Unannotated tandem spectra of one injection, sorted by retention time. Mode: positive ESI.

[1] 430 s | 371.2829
93.0746|38 105.0745|34 107.0860|36 121.1043|58 123.0491|133 133.1037|103 135.1194|42 147.1191|38 159.1205|52 162.1406|36 215.1824|54 239.1819|36 371.2787|999

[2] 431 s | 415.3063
95.0907|97 109.1065|53 119.0899|69 121.1039|63 137.1345|47 147.1207|111 149.1344|69 151.0785|46 159.1228|51 161.1364|71 175.1543|67 215.1819|108 413.3441|138 415.3038|999

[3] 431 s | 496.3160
98.9884|20 104.1104|14 117.0926|16 123.0504|14 155.0139|103 184.0763|35 223.1137|14 331.1791|29 331.2620|13 460.3101|24 467.3127|19 493.2949|29 494.3307|17 496.3127|999

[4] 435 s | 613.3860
89.0644|17 103.0791|17 117.0958|26 131.0747|220 133.0882|18 189.1167|21 259.1415|18 317.1849|23 327.1783|15 577.3796|219 577.8752|150 578.3791|47 610.3522|20 613.3868|999

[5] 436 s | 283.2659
69.0760|460 81.0747|559 83.0910|927 93.0752|831 95.0901|922 97.0697|667 97.1063|534 107.0900|785 109.1056|418 121.1051|752 135.1212|999 139.1144|461 149.1364|572 163.1532|362

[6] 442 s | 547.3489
104.1113|20 117.0951|36 131.0748|20 175.1346|23 184.0754|18 236.0758|21 317.1629|22 341.3105|22 487.2830|75 511.3351|41 518.3401|23 523.3274|23 545.3434|22 547.3477|999

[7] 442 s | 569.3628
103.0816|12 117.0944|34 131.0730|23 147.0678|14 175.1369|20 233.1782|14 361.1841|13 419.2301|21 477.2672|19 533.3548|17 533.8516|18 535.3075|20 540.3538|29 569.3602|999

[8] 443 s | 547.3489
104.1112|21 117.0964|28 131.0747|26 175.1350|20 184.0771|68 236.0757|30 375.2012|27 433.2400|20 487.2816|47 491.2836|19 511.3334|20 518.8464|18 523.3312|16 547.3473|999

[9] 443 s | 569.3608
103.0444|30 117.0943|50 165.0893|19 175.1370|23 303.1421|23 361.1826|27 419.2320|28 477.2690|20 533.3497|26 535.3054|20 540.3578|34 540.8618|23 567.3533|22 569.3597|999

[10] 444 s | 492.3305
103.0797|179 131.0745|999 155.0142|604 201.1015|131 327.1781|197 411.2470|172 461.2808|136 489.2972|145

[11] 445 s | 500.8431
131.0740|244 181.0857|64 201.0988|60 230.1195|65 413.3126|65 461.2661|91 467.3108|999 467.8102|506 468.3109|59 498.3192|130 498.3626|141 499.3317|269

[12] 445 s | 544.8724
95.0893|175 99.0838|162 103.0435|295 104.1113|570 117.0957|607 233.1802|170 375.1998|196 433.2453|318 487.2831|999 491.2865|284 511.8422|246 518.3450|219 518.8433|172 543.3104|209

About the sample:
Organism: Mus musculus
Instrument: impact
Time: day 10 post-infection
Health: healthy
Treatment: uninfected control
Method: LC-MS C18 positive ESI, maXis Impact
Infection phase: post
Latitude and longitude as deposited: 32.84 N, 117.26 W
Material: feces
Extract: 50% methanol
